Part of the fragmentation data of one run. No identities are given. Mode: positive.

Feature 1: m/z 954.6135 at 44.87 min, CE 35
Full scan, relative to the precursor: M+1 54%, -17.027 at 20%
strong (>30%): 613.4736
medium (5-30%): 335.1956 371.0922 413.2566 521.2762 594.5342 595.5707 671.6634 757.7116 774.9328 779.2128 791.3611 857.2614 866.7975 910.2862 918.7372 932.4171 936.4739 937.7946
weak (<5%): 697.2424 703.0296 806.7394

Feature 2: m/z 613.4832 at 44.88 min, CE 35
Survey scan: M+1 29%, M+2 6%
strong (>30%): 521.4190 595.5152
medium (5-30%): 313.3307 335.2404 337.2509 489.3643 501.3606 503.4576 515.3455 517.4960 529.3934 539.4172 543.4854 557.4150 577.4632
weak (<5%): 315.2740 317.3208 341.4100 383.4681 451.4973 505.3170 559.3206

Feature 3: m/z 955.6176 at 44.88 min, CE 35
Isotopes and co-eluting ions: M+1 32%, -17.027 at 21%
strong (>30%): 595.4615 613.6760 614.4893
medium (5-30%): 326.1060 331.3504 333.2789 341.4053 369.1533 405.1479 487.1685 568.1649 789.0486 793.4885 808.1508 810.2703 825.6397 838.6992 936.6395 937.2879
weak (<5%): 503.6108

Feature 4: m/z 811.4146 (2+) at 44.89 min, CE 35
strong (>30%): 680.2305 736.7656
medium (5-30%): 666.1813 681.0303 722.7766 737.5647 788.3019 788.9291 793.9016 1065.5038 1066.5565 1164.6082 1165.6011 1166.5597 1222.5269
weak (<5%): 723.5015 728.2078 793.0918 801.9022 994.4192 995.6263 1221.5217

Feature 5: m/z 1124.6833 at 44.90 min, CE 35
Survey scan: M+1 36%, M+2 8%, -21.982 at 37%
strong (>30%): 1065.6840 1066.6282
medium (5-30%): 994.6267 995.5559 1105.6155 1106.6270
weak (<5%): 863.5457 864.5457 898.5709 899.5865 949.6700 1037.7174 1038.7354 1061.6440 1062.7101 1067.4099 1095.7131 1096.6162

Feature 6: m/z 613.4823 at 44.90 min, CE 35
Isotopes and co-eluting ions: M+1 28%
strong (>30%): 521.5496 595.4512
medium (5-30%): 333.3416 337.3558 339.3913 355.3118 383.2397 475.3671 489.4216 503.4606 517.3793 529.4424 531.5964 539.4978 557.4066 577.4161
weak (<5%): 213.2151 241.1993 397.4040 437.4686 448.3340 543.3557

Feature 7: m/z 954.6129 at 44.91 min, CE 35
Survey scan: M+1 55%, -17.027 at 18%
strong (>30%): 613.5430
medium (5-30%): 375.3735 595.1718 659.5071 660.6797 709.8667 825.2854 873.0516 918.3591 919.2112 936.4943 937.7659
weak (<5%): 321.2404 335.1129 351.2910 369.4432 500.4494 529.4438 577.5111 697.2832 699.4462 935.6450

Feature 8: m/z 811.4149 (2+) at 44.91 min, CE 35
strong (>30%): 680.1530 736.3113 737.0309
medium (5-30%): 665.7726 666.5485 681.0245 722.7815 727.9935 787.9397 788.5811 793.2966 794.1042 1065.4880 1066.4552 1164.5140 1165.5508 1166.6647 1222.5663
weak (<5%): 723.5994 801.8173 994.3911 1221.5692

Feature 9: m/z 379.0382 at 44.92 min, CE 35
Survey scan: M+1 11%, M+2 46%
strong (>30%): 310.0577 310.9707

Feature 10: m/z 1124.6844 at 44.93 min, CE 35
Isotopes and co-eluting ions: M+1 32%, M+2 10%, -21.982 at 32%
strong (>30%): 1065.7043 1066.6385
medium (5-30%): 994.5908 995.7192 1105.6340 1106.6211
weak (<5%): 863.4943 864.5482 898.5907 899.6010 912.5010 948.5671 949.6003 1037.6730 1038.6954 1061.7510 1062.7546 1067.5883 1095.5765 1096.6963

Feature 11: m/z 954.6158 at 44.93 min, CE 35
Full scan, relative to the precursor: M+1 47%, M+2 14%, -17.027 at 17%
strong (>30%): 613.4623
medium (5-30%): 335.3098 467.3569 485.4354 489.4832 531.5696 595.6002 659.5381 685.3300 698.7652 791.5939 811.0301 873.1125 935.7403 936.4992 937.6882
weak (<5%): 281.2233 345.2635 581.0591 684.3262 830.0583 908.4412

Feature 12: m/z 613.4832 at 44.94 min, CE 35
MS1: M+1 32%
strong (>30%): 521.4554 595.4700
medium (5-30%): 261.2456 309.3512 335.3791 337.3271 355.3177 365.3712 393.3004 397.3781 489.4547 503.4148 515.3341 517.5837 529.3807 539.5042 543.4101 557.5350
weak (<5%): 369.3184 395.3812 411.3632 448.3458

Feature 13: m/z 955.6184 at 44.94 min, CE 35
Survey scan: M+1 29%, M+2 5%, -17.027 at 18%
strong (>30%): 314.1234 445.9767 485.3757 492.5226 613.7493 614.5097 643.5754 657.8720 659.3194 825.4495
medium (5-30%): 365.4093 371.1920 381.1754 525.3144 577.8969 583.8074 596.6661 678.5041 735.4739 793.6288 814.3709 937.4841

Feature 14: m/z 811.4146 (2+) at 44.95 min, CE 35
strong (>30%): 736.6586
medium (5-30%): 666.1398 679.8257 680.4667 722.3164 723.0865 737.5695 787.8467 788.5584 793.2034 793.8761 801.8730 1065.5413 1066.4769 1164.4792 1165.5498 1221.5361
weak (<5%): 667.0384 728.4252 994.4871 995.5104 1222.5691

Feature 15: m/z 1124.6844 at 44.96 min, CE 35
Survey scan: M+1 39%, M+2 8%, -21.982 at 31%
strong (>30%): 1065.6703 1066.6365
medium (5-30%): 994.5347 995.6179 1105.6448 1106.6001
weak (<5%): 863.5048 864.5454 898.5876 899.7314 948.6150 949.7217 1037.6052 1038.6021 1061.7341 1062.7883 1067.6865 1095.6660 1096.6353

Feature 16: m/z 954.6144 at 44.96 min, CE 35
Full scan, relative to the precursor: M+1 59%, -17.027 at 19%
strong (>30%): 613.5074
medium (5-30%): 503.3718 529.3170 531.1431 871.9643 903.8604 935.7599 937.8881
weak (<5%): 333.2877 334.9329 496.8709 543.4641 595.7038 659.4277 699.4777 712.2291 757.3589 814.5097 830.4858 882.4380 918.6897 936.4194

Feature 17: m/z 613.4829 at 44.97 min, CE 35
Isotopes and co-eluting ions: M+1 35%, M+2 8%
strong (>30%): 521.5335 595.4283
medium (5-30%): 333.4025 335.2952 337.3265 489.3870 503.3931 515.3912 529.4372 539.4960 543.3940 557.5295 559.4777 577.4378
weak (<5%): 259.1152 351.4066 369.4069 373.2345 395.4556 491.5490 517.5234 531.4487

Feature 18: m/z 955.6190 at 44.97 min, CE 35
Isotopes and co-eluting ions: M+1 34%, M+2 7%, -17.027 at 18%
strong (>30%): 409.3118 530.6292 614.4393 661.5945 665.9755 699.0156 740.1199 792.8697 936.8498
medium (5-30%): 331.1581 336.1924 373.4339 489.1148 659.5897 681.5915 774.6966 775.8049 838.0766 867.0775 892.3370 901.7422 938.4561

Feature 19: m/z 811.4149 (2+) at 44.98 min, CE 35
strong (>30%): 679.8823 680.5522 736.6187
medium (5-30%): 666.1544 722.6432 737.4782 787.8200 788.6520 794.0607 802.0613 1065.4062 1066.4712 1164.5081 1165.6031 1221.6205 1222.6135
weak (<5%): 727.6170 728.5829 793.3384 994.3058 995.4451 1166.6090

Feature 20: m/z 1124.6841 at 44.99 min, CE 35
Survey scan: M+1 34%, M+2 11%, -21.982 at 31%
strong (>30%): 1065.6282 1066.6201
medium (5-30%): 994.6935 995.6248 1105.7891 1106.6984
weak (<5%): 863.6598 864.5135 898.5426 948.9137 1037.7399 1038.6887 1062.6594 1067.5115 1095.5516 1096.6033

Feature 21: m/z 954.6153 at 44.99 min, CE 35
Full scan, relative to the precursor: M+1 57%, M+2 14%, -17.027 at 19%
strong (>30%): 613.4747
medium (5-30%): 595.4042 659.5176 764.2019 832.0895 842.6465 918.5185 935.8076 936.6351
weak (<5%): 335.2787 341.2269 404.1372 405.1898 429.3143 660.3546 769.3485 773.3138 798.4318 824.6559 856.4991 872.4525 925.3347

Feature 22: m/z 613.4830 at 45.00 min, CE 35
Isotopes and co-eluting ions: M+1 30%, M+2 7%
strong (>30%): 521.4995 539.4688 595.5143
medium (5-30%): 259.2467 327.2968 333.2665 335.3242 337.3385 383.3409 448.3610 475.3754 489.3416 503.4821 517.5533 529.4617 543.5074 557.4731 571.4722 577.5976
weak (<5%): 241.2915 323.2620 365.3798

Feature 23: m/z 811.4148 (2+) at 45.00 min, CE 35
strong (>30%): 680.1036 736.6127
medium (5-30%): 665.8528 666.5235 680.9963 722.6621 737.4960 788.1395 793.2408 801.8322 1065.4434 1164.5225 1165.5686 1221.5764
weak (<5%): 723.6344 728.1221 788.9319 793.8947 994.4648 1066.4728 1166.6625 1222.5570

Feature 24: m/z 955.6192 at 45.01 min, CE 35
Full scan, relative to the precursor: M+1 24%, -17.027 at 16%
strong (>30%): 603.3635 613.3769 614.6124 699.7120 937.5496
medium (5-30%): 342.8260 503.5178 544.9420 626.4108 660.6033 775.0678 775.8101 820.2426 826.0914 863.3964 896.7208 915.3425 938.8020
weak (<5%): 688.1811 919.6258

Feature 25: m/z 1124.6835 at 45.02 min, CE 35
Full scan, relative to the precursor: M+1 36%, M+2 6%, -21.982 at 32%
strong (>30%): 1066.6672
medium (5-30%): 995.5402 1065.7598 1106.0703 1106.7092
weak (<5%): 863.6147 864.5557 899.8068 949.5667 994.4026 1037.6136 1038.6655 1062.7578 1067.6560 1095.7671 1096.7939

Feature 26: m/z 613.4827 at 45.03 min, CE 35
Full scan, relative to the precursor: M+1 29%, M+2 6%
strong (>30%): 503.4202 521.4209 595.4805
medium (5-30%): 333.3105 335.3987 337.3572 448.2862 489.4863 517.5263 529.4771 539.4600 543.5030 557.4442 577.5554
weak (<5%): 241.2505 401.3742 423.3243 447.3702 461.3638 475.2554 487.2862 501.4178

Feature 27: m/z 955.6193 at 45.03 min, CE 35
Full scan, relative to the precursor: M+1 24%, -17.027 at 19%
strong (>30%): 613.3813 614.4849 757.9016
medium (5-30%): 393.2642 431.9557 462.2466 521.5709 536.4346 596.2994 644.6542 688.7786 775.0302 813.5940 819.3159 826.0063 829.3463 832.1266 838.3207 853.5364 869.4949 937.2070 939.6428

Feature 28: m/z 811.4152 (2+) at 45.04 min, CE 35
strong (>30%): 680.1305 736.6882
medium (5-30%): 666.1553 680.9756 722.7087 727.9673 737.5108 788.1232 788.9880 793.9037 1065.4990 1164.4998 1165.5243
weak (<5%): 308.1960 666.8586 723.4372 801.8620 994.3267 1066.4614 1166.5791 1221.6091 1222.5404

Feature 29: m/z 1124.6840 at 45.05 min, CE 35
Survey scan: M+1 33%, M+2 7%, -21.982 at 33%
strong (>30%): 1065.6693 1066.6575
medium (5-30%): 994.5865 995.6313 1105.6633 1106.6687
weak (<5%): 863.5469 864.5464 881.8119 898.5752 899.6433 948.5531 949.5455 1037.5989 1038.6044 1061.6130 1062.6595 1067.5570 1095.6438 1096.6123

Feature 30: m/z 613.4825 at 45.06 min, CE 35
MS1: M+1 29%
strong (>30%): 521.4247 595.4448
medium (5-30%): 323.3299 335.2803 383.1774 448.3699 475.3230 489.5019 503.4438 517.5273 529.4197 539.5239 543.5338 557.3358 577.4938
weak (<5%): 259.2638 315.3281 333.2460 397.2621 477.4312 501.3670 531.4598

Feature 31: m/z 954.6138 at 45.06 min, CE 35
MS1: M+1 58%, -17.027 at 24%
strong (>30%): 613.4477
medium (5-30%): 449.1244 539.4825 543.5747 595.4044 659.5772 739.4156 757.3505 829.4151 937.5798 938.9404
weak (<5%): 521.0754 537.3883 557.6074 599.4051 692.8051 811.9807 842.4435 856.4263 873.4200 935.7969 936.4028

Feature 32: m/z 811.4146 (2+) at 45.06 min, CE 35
strong (>30%): 680.1404 736.6664
medium (5-30%): 665.7778 666.5650 681.0049 722.7390 728.0408 737.4470 788.1824 789.0915 793.2016 1065.4783 1066.5566 1164.5172 1165.5426 1222.5295
weak (<5%): 793.9980 801.7974 994.4230 995.4466 1166.5164 1221.5206

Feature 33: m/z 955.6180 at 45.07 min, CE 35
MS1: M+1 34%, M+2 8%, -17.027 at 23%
strong (>30%): 522.3961 596.8455 609.3656 613.9120 614.5810 711.2026 867.4898 874.6790 877.4067 937.5522
medium (5-30%): 303.0836 340.9470 342.1194 546.7028 586.7108 613.1224 697.5688 740.3978 826.4464 864.6373 896.2822 913.6906

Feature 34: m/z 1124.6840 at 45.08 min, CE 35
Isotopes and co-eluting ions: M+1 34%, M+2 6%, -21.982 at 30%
strong (>30%): 1065.6439 1066.6018
medium (5-30%): 994.6460 995.6406 1105.6411 1106.6384
weak (<5%): 863.5010 864.5391 898.4994 899.4974 949.5740 1037.7419 1038.7229 1062.8523 1067.4215 1095.5360 1096.6702

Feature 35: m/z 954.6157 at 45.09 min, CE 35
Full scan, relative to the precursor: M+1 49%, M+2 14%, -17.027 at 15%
strong (>30%): 613.5488
medium (5-30%): 405.3613 595.5555 612.1058 937.8168 938.6324
weak (<5%): 317.0535 335.3646 430.7696 451.4531 477.2416 675.4649 697.2421 701.5979 703.3076 757.5240 775.1529 807.6616 828.5202 886.4179 907.5818 926.1747

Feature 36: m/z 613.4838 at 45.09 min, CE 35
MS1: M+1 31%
strong (>30%): 521.4052 595.4927
medium (5-30%): 241.2306 335.3085 341.3497 489.5278 503.4483 517.4588 529.4899 539.3972 543.4675 557.5259 577.5305
weak (<5%): 327.3886 333.3633 447.5045 451.3848 475.3590 491.2502 505.4109 515.6010 559.5717

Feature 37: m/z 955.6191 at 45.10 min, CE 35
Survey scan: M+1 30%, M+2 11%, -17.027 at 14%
strong (>30%): 614.5385 938.8646
medium (5-30%): 280.2324 304.8430 323.1616 363.2170 436.4839 489.5235 490.2562 492.4435 566.1364 591.2729 643.5042 713.7455 785.6349 810.1522 826.3138 838.5230 897.4822 909.0884 919.4116 937.0453

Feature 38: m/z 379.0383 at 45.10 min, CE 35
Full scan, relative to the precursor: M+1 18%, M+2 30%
strong (>30%): 309.9971 310.9443

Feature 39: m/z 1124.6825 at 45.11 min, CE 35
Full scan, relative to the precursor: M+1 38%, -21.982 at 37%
strong (>30%): 1065.6991 1066.6448
medium (5-30%): 995.6593 1105.6781 1106.6807
weak (<5%): 863.4307 864.6337 881.6398 898.4401 899.7078 949.7668 994.7327 1037.9626 1038.7335 1062.8131 1067.5652 1095.5634 1096.6831

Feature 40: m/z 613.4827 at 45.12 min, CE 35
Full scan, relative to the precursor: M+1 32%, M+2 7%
strong (>30%): 521.4271 595.4626
medium (5-30%): 241.1556 259.2510 261.3060 335.3264 337.3304 369.1077 383.3684 487.3837 489.4815 503.3872 517.3612 529.4441 531.3959 539.4962 543.4496 557.4467 559.5603 567.5142 571.4406 577.3938

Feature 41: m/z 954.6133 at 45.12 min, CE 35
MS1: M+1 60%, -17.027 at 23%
strong (>30%): 613.3858
medium (5-30%): 333.3969 415.3938 503.3865 595.3802 697.1143 757.3547 918.3340 935.9135 937.9387
weak (<5%): 336.9966 491.3720 497.1947 570.2457 647.7646 659.5120 660.5632 701.3129 774.7093 792.7067 806.5286 938.7182

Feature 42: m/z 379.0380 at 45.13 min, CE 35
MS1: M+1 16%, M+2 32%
strong (>30%): 309.9100 310.9443

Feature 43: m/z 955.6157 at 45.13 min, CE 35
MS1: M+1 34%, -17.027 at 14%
strong (>30%): 436.9733 578.1879 596.8491 613.4415 614.5416 618.5636 661.5980 669.1502 698.4749 711.7507 815.1328 852.5634 874.0050 907.6356 934.1844 937.2380
medium (5-30%): 375.4314 814.1448 841.7851 843.7385 924.5333 937.9248

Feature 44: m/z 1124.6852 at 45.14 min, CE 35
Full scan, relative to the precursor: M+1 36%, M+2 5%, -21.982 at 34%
strong (>30%): 1065.6774 1066.6433
medium (5-30%): 995.6110 1105.6248 1106.6155
weak (<5%): 863.5277 864.5311 898.6067 899.5209 949.8153 994.6677 1037.5988 1038.5815 1061.7452 1062.8210 1067.7184 1095.6093 1096.6243

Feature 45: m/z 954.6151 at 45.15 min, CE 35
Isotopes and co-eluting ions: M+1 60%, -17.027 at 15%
strong (>30%): 613.3777
medium (5-30%): 595.5318 757.3194 775.1403 937.6235
weak (<5%): 337.3647 355.3899 432.3413 475.3476 489.3975 505.5182 508.6019 533.9781 535.4759 539.4623 660.5590 791.5964 807.6474 840.5911 853.5935 882.6844 936.4731

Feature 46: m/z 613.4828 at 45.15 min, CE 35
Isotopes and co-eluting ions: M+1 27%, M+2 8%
strong (>30%): 521.4649 539.4379 595.4971
medium (5-30%): 241.1524 315.3572 335.3947 337.4028 341.4060 461.2913 475.4046 489.3835 503.4730 515.4286 517.4933 529.4657 543.4891 557.7336 577.4727
weak (<5%): 355.3518 373.1595 435.3831 491.4079

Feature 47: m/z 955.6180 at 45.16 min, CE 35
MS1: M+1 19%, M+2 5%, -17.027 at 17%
strong (>30%): 453.1118 504.3895 557.5946 596.3282 609.5031 613.3108 614.2592 659.9437 840.0053 899.0511 911.8120
medium (5-30%): 350.3042 407.3249 517.8686 576.2372 701.1093 771.5457 793.4952 874.0795 887.2254 937.1717 938.7664

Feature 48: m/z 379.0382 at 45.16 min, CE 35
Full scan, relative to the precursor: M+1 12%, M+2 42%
strong (>30%): 309.9817 310.9321

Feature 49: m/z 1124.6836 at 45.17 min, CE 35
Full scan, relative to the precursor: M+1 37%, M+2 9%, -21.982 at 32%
strong (>30%): 1065.6583 1066.6248
medium (5-30%): 995.5851 1105.6296 1106.6250
weak (<5%): 863.4177 864.4813 882.5723 898.4495 899.4520 994.5886 1037.7106 1038.6458 1062.7336 1067.8278 1095.8346 1096.7258

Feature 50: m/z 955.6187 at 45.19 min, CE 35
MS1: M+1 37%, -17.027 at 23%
strong (>30%): 296.1253 480.3387 613.5648 614.4171 739.9078 752.4606 833.4174 842.6428 857.8106 939.7033
medium (5-30%): 298.2361 336.0995 357.2326 397.2488 473.7052 578.7479 595.1636 677.1401 690.7447 695.4081 937.5601 938.9549

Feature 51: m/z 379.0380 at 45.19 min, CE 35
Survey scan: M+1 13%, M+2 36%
strong (>30%): 309.9630 310.9623

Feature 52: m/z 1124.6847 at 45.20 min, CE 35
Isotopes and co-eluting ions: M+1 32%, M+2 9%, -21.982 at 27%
strong (>30%): 1065.6289 1066.5986
medium (5-30%): 994.5847 995.6071 1105.6930 1106.6460
weak (<5%): 863.5135 864.5394 899.5516 948.6210 949.6514 1037.6403 1038.7322 1062.8125 1067.6470 1095.6775 1096.6687

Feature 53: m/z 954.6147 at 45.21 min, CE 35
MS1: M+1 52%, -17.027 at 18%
strong (>30%): 613.5272
medium (5-30%): 531.5316 593.1680 595.5255 659.3688 792.3187 935.7558 937.7806
weak (<5%): 415.3408 475.4827 499.4948 503.4794 515.2335 539.5156 543.7168 641.5150 680.4149 757.2954 759.3554 890.6674 908.0919 936.4062

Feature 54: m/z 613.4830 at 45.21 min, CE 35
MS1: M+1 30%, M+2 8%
strong (>30%): 521.5264 595.4714
medium (5-30%): 241.2580 319.3379 333.4033 337.3953 355.3322 365.3943 475.3737 489.4962 503.5185 517.3967 529.4099 539.5196 543.4324 557.4749 577.4835
weak (<5%): 363.4023 415.2600 423.4629 448.2482 515.4276

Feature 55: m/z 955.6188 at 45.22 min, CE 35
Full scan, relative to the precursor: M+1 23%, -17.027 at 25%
strong (>30%): 497.2825 613.5794 614.5298 700.2227 780.1323 876.5621 884.7475 896.2181 938.7222
medium (5-30%): 325.0096 503.3871 544.5144 595.4233 596.2809 697.4732 704.5007 775.9693 820.6954 908.8251 909.4793 936.3474 937.3701

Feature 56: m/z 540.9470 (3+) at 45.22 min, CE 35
strong (>30%): 736.7741
medium (5-30%): 327.2609 491.3087 573.9569
weak (<5%): 221.3017 251.2439 431.8314 438.3456 451.6920 457.4167 474.8210 481.9240 497.7903 509.4531 512.5248 522.7714 525.8051 737.5392 746.1923 908.6268 1066.6008 1164.8177

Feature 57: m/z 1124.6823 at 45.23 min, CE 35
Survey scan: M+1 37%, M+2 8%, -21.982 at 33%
strong (>30%): 1065.6877 1066.6414
medium (5-30%): 994.5919 995.6765 1105.6428 1106.6038
weak (<5%): 863.5496 864.5743 898.4792 899.6715 1037.6731 1038.6479 1062.6656 1067.7457 1095.5769 1096.7118

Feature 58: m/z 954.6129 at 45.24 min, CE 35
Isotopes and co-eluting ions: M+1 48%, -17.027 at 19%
strong (>30%): 613.4617 936.0740
medium (5-30%): 405.4030 473.3314 486.2999 539.4864 595.2137 603.4235 628.9891 659.5179 683.3309 694.7864 757.3020 824.2228 825.4056 937.5510
weak (<5%): 526.6073 590.5314 645.8187 835.0253 869.5515 938.7786

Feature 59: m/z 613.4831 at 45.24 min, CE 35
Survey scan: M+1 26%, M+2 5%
strong (>30%): 521.4477 595.5230
medium (5-30%): 199.2021 333.3594 335.2016 337.2755 383.2464 489.4841 501.3173 503.3431 505.3288 517.4152 529.2777 539.3985 543.4034 557.4532 559.3872 571.3332 577.5130
weak (<5%): 259.2350 323.2952 471.4611

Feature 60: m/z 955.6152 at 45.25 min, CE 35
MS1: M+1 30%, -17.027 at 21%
strong (>30%): 613.4510 614.4013 786.5838 814.8032 937.6059
medium (5-30%): 325.9546 335.1537 359.0276 408.2533 445.1955 487.2205 489.3970 490.5635 536.5495 581.3656 593.3958 630.3695 667.0253 791.6170 874.4390 878.7420 902.9008

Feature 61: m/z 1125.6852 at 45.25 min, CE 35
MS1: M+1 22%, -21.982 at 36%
strong (>30%): 1066.6973 1067.6283
medium (5-30%): 995.7717 1066.0841 1106.6729 1107.6539
weak (<5%): 864.5352 865.4982 899.6099 900.6792 949.5787 995.0872 996.7240 1038.6675 1039.6165 1062.7366 1063.8146 1096.6071 1097.7356

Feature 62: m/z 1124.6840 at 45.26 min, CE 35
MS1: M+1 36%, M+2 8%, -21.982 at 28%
strong (>30%): 1065.6647 1066.6166
medium (5-30%): 994.5685 995.6780 1105.6997 1106.6477
weak (<5%): 863.5857 864.6299 881.5165 898.5244 899.6396 948.5968 949.6267 1037.6299 1038.6428 1061.7074 1062.6658 1067.5558 1095.6494 1096.7737

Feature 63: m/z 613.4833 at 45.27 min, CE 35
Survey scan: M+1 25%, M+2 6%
strong (>30%): 521.4957 539.4268 595.5203
medium (5-30%): 241.2577 259.1205 299.3080 333.2501 335.3156 337.2636 355.2066 409.3953 451.3149 475.4280 489.4159 501.3758 503.4625 517.3865 529.4742 543.3919 557.4031 577.5245
weak (<5%): 515.3403

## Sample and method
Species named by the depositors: Brassica oleracea var. capitata
Instrument: LTQ-FT (Thermo Fisher Scientific)
Sample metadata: organism: Brassica oleracea var. capitata; cultivar: T-767; tissue: leaf
Title: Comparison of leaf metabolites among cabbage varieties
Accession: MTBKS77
